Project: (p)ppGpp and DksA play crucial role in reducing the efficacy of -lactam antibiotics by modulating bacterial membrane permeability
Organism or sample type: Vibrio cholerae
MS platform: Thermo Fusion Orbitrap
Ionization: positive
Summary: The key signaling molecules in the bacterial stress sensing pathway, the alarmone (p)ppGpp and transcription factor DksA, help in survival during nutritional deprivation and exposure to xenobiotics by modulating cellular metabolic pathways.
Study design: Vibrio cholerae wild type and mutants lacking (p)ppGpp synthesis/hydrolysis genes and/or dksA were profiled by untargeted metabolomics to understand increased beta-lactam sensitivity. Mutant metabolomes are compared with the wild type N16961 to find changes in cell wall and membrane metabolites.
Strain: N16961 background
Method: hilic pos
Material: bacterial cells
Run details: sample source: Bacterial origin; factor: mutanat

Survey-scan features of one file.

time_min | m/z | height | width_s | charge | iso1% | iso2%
8.07 | 366.725 | 1.4e4 | 44 | - | - | -
8.07 | 370.720 | 6.3e3 | 92 | - | - | -
8.10 | 250.865 | 1.2e4 | 666 | - | - | -
8.10 | 292.798 | 1.0e4 | 85 | - | - | -
8.10 | 284.779 | 9.8e3 | 87 | - | - | -
8.10 | 169.037 | 8.2e3 | 112 | - | - | -
8.10 | 426.681 | 6.5e3 | 32 | - | - | -
8.10 | 252.857 | 5.3e3 | 50 | - | - | -
8.12 | 404.699 | 6.6e3 | 85 | - | - | -
8.12 | 394.746 | 5.9e3 | 27 | - | - | -
8.12 | 530.679 | 5.4e3 | 83 | - | - | -
8.15 | 74.060 | 2.3e4 | 232 | - | - | -
8.15 | 138.066 | 1.1e4 | 106 | - | - | -
8.15 | 152.888 | 1.0e4 | 50 | - | - | -
8.15 | 272.808 | 7.2e3 | 96 | - | - | -
8.15 | 221.138 | 7.0e3 | 179 | - | - | -
8.15 | 148.060 | 6.7e3 | 105 | - | - | -
8.15 | 252.863 | 6.2e3 | 34 | - | - | -
8.15 | 294.855 | 5.8e3 | 55 | - | - | -
8.18 | 234.834 | 2.0e4 | 222 | - | - | -
8.18 | 133.134 | 1.0e4 | 46 | - | - | -
8.18 | 350.757 | 9.2e3 | 67 | - | - | -
8.18 | 328.769 | 9.0e3 | 48 | - | - | -
8.18 | 442.655 | 6.4e3 | 44 | - | - | -
8.18 | 308.784 | 6.2e3 | 121 | - | - | -
8.18 | 198.876 | 6.1e3 | 113 | - | - | -
8.18 | 668.592 | 5.6e3 | 14 | - | - | -
8.18 | 466.682 | 5.2e3 | 64 | - | - | -
8.21 | 360.709 | 7.0e3 | 94 | - | - | -
8.21 | 306.243 | 6.6e3 | 59 | - | - | -
8.21 | 227.201 | 5.8e3 | 50 | - | - | -
8.24 | 358.980 | 1.6e4 | 236 | - | - | -
8.24 | 368.722 | 1.4e4 | 62 | - | - | -
8.24 | 430.705 | 5.8e3 | 28 | - | - | -
8.24 | 344.735 | 5.4e3 | 41 | - | - | -
8.27 | 161.128 | 1.5e4 | 9 | - | - | -
8.27 | 236.832 | 7.6e3 | 152 | - | - | -
8.27 | 420.673 | 6.6e3 | 142 | - | - | -
8.27 | 144.102 | 5.5e3 | 30 | - | - | -
8.30 | 494.703 | 7.8e3 | 39 | - | - | -
